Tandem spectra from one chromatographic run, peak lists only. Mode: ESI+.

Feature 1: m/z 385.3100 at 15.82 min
135.114[2%]
139.135[2%]
151.198[2%]
163.202[2%]
225.206[3%]
227.270[42%]
228.204[31%]
229.084[2%]
241.306[3%]
250.136[2%]
256.204[2%]
263.125[3%]
265.210[6%]
269.142[11%]
271.269[19%]
272.289[70%]
273.270[100%]
274.033[4%]
301.334[2%]
315.351[4%]
318.025[2%]
327.305[3%]
329.390[5%]
334.956[2%]
341.406[4%]
342.823[3%]
367.402[46%]
368.428[9%]

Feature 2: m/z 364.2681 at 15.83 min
207.199[3%]
248.289[2%]
250.820[1%]
263.263[14%]
264.237[1%]
305.330[1%]
306.376[1%]
317.654[2%]
319.315[100%]
320.347[3%]
345.414[6%]
346.410[14%]
347.393[4%]

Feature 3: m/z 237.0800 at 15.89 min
95.086[1%]
116.968[53%]
134.979[8%]
136.084[1%]
147.080[1%]
148.084[1%]
151.075[4%]
152.079[6%]
152.989[2%]
165.091[4%]
166.094[9%]
179.107[1%]
180.110[4%]
195.036[100%]
218.162[6%]
237.083[12%]

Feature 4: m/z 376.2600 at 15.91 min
167.154[5%]
169.033[6%]
251.283[7%]
264.222[5%]
293.331[36%]
313.382[13%]
316.386[16%]
317.367[6%]
340.370[18%]
341.358[13%]
345.861[7%]
358.381[100%]
359.370[42%]

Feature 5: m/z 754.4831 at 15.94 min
202.174[4%]
302.293[3%]
323.397[3%]
324.321[4%]
364.436[1%]
371.323[26%]
385.387[100%]
386.352[2%]
397.421[1%]
406.478[2%]
411.460[2%]
424.416[1%]
453.434[58%]
455.465[2%]
467.486[27%]
571.501[38%]
585.580[5%]
656.701[1%]
669.454[2%]
673.535[1%]
691.529[3%]
693.685[3%]
694.531[2%]
696.752[2%]
702.861[1%]
707.692[34%]
708.714[1%]
709.791[2%]
710.552[1%]
718.628[1%]
719.619[4%]
722.600[1%]
736.600[8%]
737.717[18%]
745.629[2%]
746.364[2%]

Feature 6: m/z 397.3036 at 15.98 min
135.054[11%]
149.162[7%]
201.198[5%]
203.225[4%]
225.093[6%]
247.257[6%]
265.326[4%]
295.312[4%]
296.308[2%]
311.740[3%]
322.202[3%]
323.235[4%]
324.071[5%]
337.353[32%]
338.323[7%]
341.382[5%]
351.405[10%]
363.651[4%]
365.442[25%]
368.675[2%]
378.348[5%]
379.434[100%]
380.413[12%]

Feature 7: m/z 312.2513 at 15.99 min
83.108[1%]
163.192[1%]
183.185[100%]
184.139[4%]
220.970[1%]
236.027[1%]
252.317[1%]
263.310[5%]
293.330[4%]
294.342[22%]

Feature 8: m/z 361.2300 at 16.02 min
165.021[15%]
219.174[39%]
237.270[17%]
238.884[44%]
245.299[29%]
247.283[15%]
253.298[17%]
263.280[36%]
265.222[18%]
287.251[21%]
291.356[16%]
301.368[84%]
303.348[100%]
304.277[35%]
305.257[50%]
325.399[65%]
327.397[15%]
329.344[22%]
342.713[52%]
344.381[67%]

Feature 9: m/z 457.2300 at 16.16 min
117.038[6%]
142.116[5%]
146.982[16%]
175.196[32%]
181.196[5%]
189.212[9%]
253.162[9%]
269.278[6%]
299.351[5%]
311.376[4%]
313.375[11%]
325.396[8%]
331.247[6%]
333.389[6%]
345.287[5%]
351.427[6%]
355.268[14%]
369.192[10%]
371.342[6%]
372.321[7%]
373.402[8%]
380.406[6%]
387.353[25%]
394.375[17%]
397.428[15%]
399.221[33%]
400.429[6%]
401.356[23%]
411.392[12%]
412.405[23%]
413.364[7%]
421.498[11%]
422.413[4%]
425.386[7%]
439.356[100%]
440.480[31%]

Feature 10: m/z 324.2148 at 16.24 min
113.146[1%]
126.866[1%]
170.119[1%]
180.210[1%]
191.238[1%]
204.241[1%]
205.181[1%]
207.957[2%]
227.229[1%]
243.735[2%]
259.969[1%]
263.940[100%]
265.275[8%]
268.334[4%]
279.260[10%]
294.338[1%]
300.962[2%]
306.345[31%]

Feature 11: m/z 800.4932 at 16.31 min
199.163[1%]
227.225[100%]
227.968[11%]
235.213[2%]
243.204[1%]
279.208[2%]
287.300[2%]
301.296[1%]
359.414[2%]
363.363[2%]
399.415[1%]
407.446[1%]
425.425[1%]
451.460[2%]
487.453[11%]
531.593[6%]
557.550[2%]
575.706[1%]
601.555[1%]
695.664[2%]
699.671[2%]
701.163[5%]
710.978[1%]
715.697[1%]
740.428[2%]
756.578[1%]
782.378[5%]
783.657[70%]
784.488[1%]
791.910[6%]

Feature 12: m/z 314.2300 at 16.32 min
98.126[20%]
138.964[21%]
150.198[20%]
162.130[10%]
165.213[40%]
170.116[15%]
174.151[12%]
179.925[9%]
183.154[20%]
184.235[100%]
197.249[10%]
213.229[17%]
222.281[12%]
225.139[10%]
231.273[11%]
235.260[12%]
251.191[14%]
254.282[40%]
256.278[41%]
258.222[31%]
260.206[19%]
269.201[10%]
290.210[10%]
298.297[15%]

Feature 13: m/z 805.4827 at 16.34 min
103.039[70%]
151.824[4%]
156.907[3%]
157.839[4%]
183.965[4%]
200.766[4%]
202.141[4%]
208.111[4%]
210.170[4%]
227.200[100%]
228.204[56%]
293.087[4%]
385.211[5%]
500.798[4%]
566.760[5%]
793.398[4%]

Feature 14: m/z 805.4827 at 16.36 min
448.073[14%]
471.458[13%]
488.363[16%]
491.546[15%]
506.474[11%]
520.723[11%]
537.521[31%]
574.788[13%]
579.599[11%]
602.786[17%]
619.702[19%]
620.713[72%]
633.748[13%]
643.634[21%]
645.663[11%]
683.351[39%]
689.600[11%]
692.551[15%]
693.787[25%]
696.761[13%]
707.667[14%]
717.736[14%]
718.658[14%]
731.708[12%]
745.509[18%]
747.561[19%]
759.702[15%]
761.612[18%]
769.611[22%]
770.817[11%]
773.535[20%]
774.394[12%]
777.411[24%]
779.304[16%]
787.748[100%]
788.771[77%]

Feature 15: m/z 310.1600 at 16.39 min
123.088[3%]
147.090[3%]
150.127[3%]
152.176[3%]
175.224[3%]
179.195[3%]
218.271[4%]
226.262[4%]
230.248[3%]
235.235[5%]
250.265[14%]
252.308[10%]
291.350[11%]
292.354[100%]
293.354[27%]

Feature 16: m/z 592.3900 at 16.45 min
147.092[6%]
165.156[10%]
166.155[5%]
167.168[3%]
191.178[7%]
192.095[5%]
209.167[14%]
210.222[12%]
211.175[6%]
233.239[7%]
234.275[5%]
235.204[33%]
236.182[24%]
237.145[8%]
253.191[4%]
254.215[5%]
255.303[3%]
277.340[23%]
278.331[33%]
279.265[29%]
280.272[14%]
281.233[6%]
297.258[4%]
298.255[4%]
321.321[17%]
322.336[25%]
323.352[20%]
324.297[4%]
342.373[3%]
461.427[30%]
462.407[92%]
463.387[75%]
464.158[4%]
573.634[7%]
574.573[75%]
575.559[100%]

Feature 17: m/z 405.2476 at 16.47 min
135.066[3%]
219.124[3%]
220.108[2%]
247.119[1%]
274.167[1%]
291.194[19%]
303.181[100%]
318.182[1%]
321.192[10%]
375.251[59%]
405.248[3%]

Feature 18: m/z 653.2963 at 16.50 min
523.400[1%]
541.344[19%]
551.449[1%]
569.440[1%]
579.430[9%]
597.398[100%]
598.060[5%]
607.627[1%]
635.602[3%]

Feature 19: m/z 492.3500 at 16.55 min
363.368[14%]
364.424[8%]
379.434[2%]
380.436[2%]
393.106[1%]
404.465[2%]
405.351[100%]
406.112[2%]
407.975[1%]
429.489[1%]
431.421[1%]
433.747[2%]
436.470[1%]
447.500[4%]
457.396[1%]
460.565[2%]
474.401[14%]
475.514[2%]
483.431[5%]
484.047[7%]
484.652[2%]

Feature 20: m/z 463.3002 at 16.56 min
137.026[2%]
179.231[2%]
199.186[2%]
239.244[2%]
263.330[2%]
278.340[2%]
281.300[1%]
291.353[1%]
300.902[2%]
315.355[1%]
337.260[1%]
343.383[1%]
347.317[3%]
359.407[2%]
367.285[2%]
370.881[30%]
375.457[3%]
379.357[2%]
384.654[1%]
390.134[2%]
391.242[1%]
401.463[2%]
403.468[7%]
405.388[100%]
406.363[5%]
407.266[3%]
415.768[1%]
417.407[6%]
418.185[2%]
419.363[2%]
420.369[3%]
435.524[3%]
445.498[41%]
446.410[25%]
455.081[5%]

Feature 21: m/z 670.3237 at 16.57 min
255.282[1%]
372.342[2%]
398.179[1%]
468.857[1%]
473.433[1%]
481.778[1%]
496.678[1%]
516.653[1%]
525.830[1%]
535.537[1%]
557.694[3%]
558.609[1%]
563.591[1%]
567.693[2%]
571.557[2%]
572.203[2%]
572.863[1%]
581.803[2%]
585.355[2%]
589.733[2%]
592.240[2%]
593.458[2%]
607.481[41%]
608.870[1%]
610.020[4%]
612.627[3%]
614.668[3%]
624.678[3%]
625.660[7%]
635.467[24%]
639.552[1%]
653.444[100%]
654.571[2%]
655.539[1%]
661.604[6%]
662.237[5%]

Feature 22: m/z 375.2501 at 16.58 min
217.158[3%]
232.128[3%]
255.285[5%]
259.198[29%]
260.072[1%]
274.225[72%]
275.209[3%]
290.311[4%]
291.286[100%]
292.237[8%]
301.292[4%]
315.199[2%]
317.339[17%]
318.281[20%]
319.249[2%]
331.339[6%]
332.327[2%]
333.372[2%]
357.361[6%]
358.390[2%]
360.398[2%]

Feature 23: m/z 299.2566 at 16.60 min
95.020[7%]
129.918[4%]
135.110[4%]
136.123[8%]
141.113[3%]
152.138[6%]
155.116[15%]
177.208[5%]
188.069[3%]
196.239[2%]
201.256[8%]
215.275[8%]
225.273[5%]
227.067[4%]
240.303[10%]
258.096[5%]
265.098[9%]
268.225[7%]
281.311[100%]

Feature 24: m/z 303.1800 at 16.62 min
95.126[4%]
123.155[7%]
161.161[4%]
165.140[5%]
177.217[15%]
195.179[8%]
196.039[4%]
201.195[34%]
217.229[13%]
219.274[100%]
220.234[52%]
221.091[11%]
241.171[6%]
241.786[5%]
246.272[14%]
247.309[78%]
257.316[48%]
277.182[8%]
288.222[5%]

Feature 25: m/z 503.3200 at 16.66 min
120.057[13%]
120.966[1%]
123.117[2%]
136.052[4%]
166.159[11%]
168.138[3%]
171.138[1%]
184.169[7%]
202.107[1%]
302.196[6%]
327.229[2%]
353.188[1%]
367.259[10%]
385.268[1%]
403.236[2%]
467.348[100%]
503.324[23%]

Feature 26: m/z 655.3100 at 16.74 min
369.402[2%]
542.429[2%]
543.383[10%]
597.503[2%]
598.522[12%]
599.491[100%]
621.493[2%]
637.550[2%]

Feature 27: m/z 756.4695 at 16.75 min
184.234[3%]
202.223[1%]
227.270[100%]
227.874[11%]
235.244[2%]
325.393[1%]
363.445[2%]
371.349[6%]
372.421[7%]
373.434[3%]
386.476[1%]
443.523[2%]
451.461[2%]
453.545[5%]
467.557[2%]
468.659[2%]
469.650[2%]
487.463[17%]
531.644[4%]
572.656[1%]
575.582[2%]
616.600[2%]
654.649[1%]
655.670[10%]
656.941[17%]
657.844[1%]
658.891[1%]
671.543[1%]
698.090[3%]
708.774[2%]
709.739[4%]
721.677[1%]
737.685[1%]
738.807[8%]
739.677[69%]
747.989[1%]

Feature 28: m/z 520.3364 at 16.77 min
125.038[1%]
184.189[100%]
405.378[25%]
406.005[1%]
457.422[2%]
502.526[97%]
503.447[7%]
504.318[1%]
511.910[2%]

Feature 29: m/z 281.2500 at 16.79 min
99.051[1%]
121.099[2%]
123.137[4%]
123.830[1%]
125.169[2%]
147.152[1%]
155.171[3%]
168.167[1%]
175.215[3%]
180.174[2%]
181.199[3%]
183.165[2%]
185.209[2%]
205.126[3%]
206.208[3%]
207.185[6%]
211.247[3%]
223.276[8%]
224.205[2%]
245.309[27%]
263.319[100%]
264.235[10%]

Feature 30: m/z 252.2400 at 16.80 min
126.160[2%]
138.115[100%]
156.162[2%]
178.148[2%]
179.190[1%]
181.058[22%]
196.153[5%]
210.032[1%]
210.883[1%]

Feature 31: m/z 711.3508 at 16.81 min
308.220[5%]
337.328[3%]
386.473[4%]
489.580[3%]
499.593[4%]
511.611[3%]
513.731[6%]
571.629[4%]
581.623[37%]
582.646[17%]
601.537[4%]
607.546[3%]
614.132[6%]
617.592[3%]
623.538[5%]
632.127[4%]
635.677[8%]
647.619[5%]
648.655[8%]
651.403[19%]
652.949[7%]
653.644[24%]
654.571[4%]
658.973[4%]
665.501[10%]
666.578[7%]
675.585[12%]
676.892[3%]
679.523[19%]
681.297[6%]
692.975[16%]
693.854[45%]
694.618[50%]
695.318[3%]
703.105[100%]
703.733[5%]

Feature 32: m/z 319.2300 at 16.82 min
135.147[6%]
141.180[3%]
149.135[7%]
155.190[1%]
161.160[3%]
165.145[4%]
177.185[2%]
179.206[7%]
193.139[2%]
195.209[2%]
197.238[63%]
207.089[2%]
217.249[18%]
219.189[3%]
231.257[4%]
237.088[1%]
245.279[1%]
257.278[1%]
263.248[6%]
289.331[1%]
291.295[1%]
300.369[2%]
301.350[100%]

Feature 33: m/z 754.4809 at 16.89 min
166.116[2%]
184.163[19%]
184.780[1%]
202.248[3%]
285.255[2%]
302.258[7%]
364.378[2%]
367.443[1%]
371.305[48%]
372.383[1%]
385.393[34%]
397.287[2%]
424.487[2%]
453.424[100%]
454.315[2%]
467.452[12%]
571.421[1%]
585.639[4%]
614.496[7%]
653.418[6%]
654.576[55%]
655.584[3%]
669.484[1%]
673.795[1%]
694.629[2%]
695.795[3%]
696.806[1%]
707.754[15%]
713.647[1%]
736.722[6%]
737.667[4%]
746.228[1%]

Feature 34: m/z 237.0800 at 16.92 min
151.060[1%]
165.207[2%]
167.212[2%]
195.114[100%]
195.766[11%]
220.249[4%]

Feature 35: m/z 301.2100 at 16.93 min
117.017[7%]
135.065[24%]
135.933[10%]
137.116[16%]
163.210[20%]
179.093[24%]
201.235[72%]
209.261[7%]
214.070[8%]
227.248[31%]
233.275[9%]
243.278[63%]
245.302[100%]
255.316[34%]
284.263[32%]

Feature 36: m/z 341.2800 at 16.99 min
125.126[1%]
126.148[3%]
127.142[1%]
168.179[3%]
169.205[1%]
183.213[100%]
184.106[4%]
197.153[1%]
214.232[12%]
239.227[1%]
281.341[32%]
284.333[4%]
285.314[9%]
299.322[29%]
309.365[2%]
324.352[4%]

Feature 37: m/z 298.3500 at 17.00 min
88.113[1%]
99.025[1%]
127.143[2%]
135.130[1%]
141.180[1%]
185.219[1%]
193.231[2%]
238.284[2%]
246.061[2%]
280.296[50%]
281.335[100%]
282.151[4%]

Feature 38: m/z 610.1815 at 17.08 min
149.045[20%]
167.055[6%]
184.073[2%]
221.084[29%]
225.043[2%]
239.094[17%]
266.999[1%]
268.980[2%]
281.051[15%]
285.009[35%]
299.061[23%]
339.037[1%]
344.977[7%]
355.069[100%]
359.028[1%]
373.080[2%]
400.984[11%]
415.036[9%]
418.995[8%]
489.053[2%]

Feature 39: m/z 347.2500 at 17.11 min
95.086[3%]
97.101[2%]
109.101[6%]
119.085[2%]
121.101[3%]
123.080[8%]
123.117[5%]
133.101[1%]
135.080[3%]
135.117[2%]
137.096[2%]
137.132[2%]
149.060[9%]
149.097[1%]
149.132[3%]
151.112[2%]
151.149[1%]
161.131[1%]
163.113[1%]
163.149[1%]
165.164[1%]
177.091[3%]
191.108[1%]
193.085[4%]
203.181[1%]
217.123[1%]
233.151[4%]
245.151[37%]
277.177[31%]
291.079[1%]
301.216[3%]
315.229[100%]
329.212[2%]
329.245[2%]
329.282[1%]
347.255[57%]

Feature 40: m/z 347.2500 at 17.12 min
123.161[2%]
164.927[1%]
189.174[2%]
191.143[2%]
203.205[1%]
225.257[2%]
231.286[1%]
245.252[4%]
259.280[1%]
269.210[2%]
277.314[9%]
287.278[2%]
289.320[3%]
291.300[3%]
301.348[3%]
305.341[2%]
311.324[3%]
315.312[100%]
316.120[3%]
319.306[10%]
320.308[1%]
329.318[30%]
330.283[2%]

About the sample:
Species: Homo sapiens
Mass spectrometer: LTQ Orbitrap Velos
Study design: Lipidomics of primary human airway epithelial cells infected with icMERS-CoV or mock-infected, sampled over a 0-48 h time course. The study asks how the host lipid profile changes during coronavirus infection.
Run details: material: primary human airway epithelial cells; time: 48 h; method: lipidomics LC-MS/MS positive mode, HSS T3 column, LTQ Orbitrap Velos; treatment: mock infection
Title: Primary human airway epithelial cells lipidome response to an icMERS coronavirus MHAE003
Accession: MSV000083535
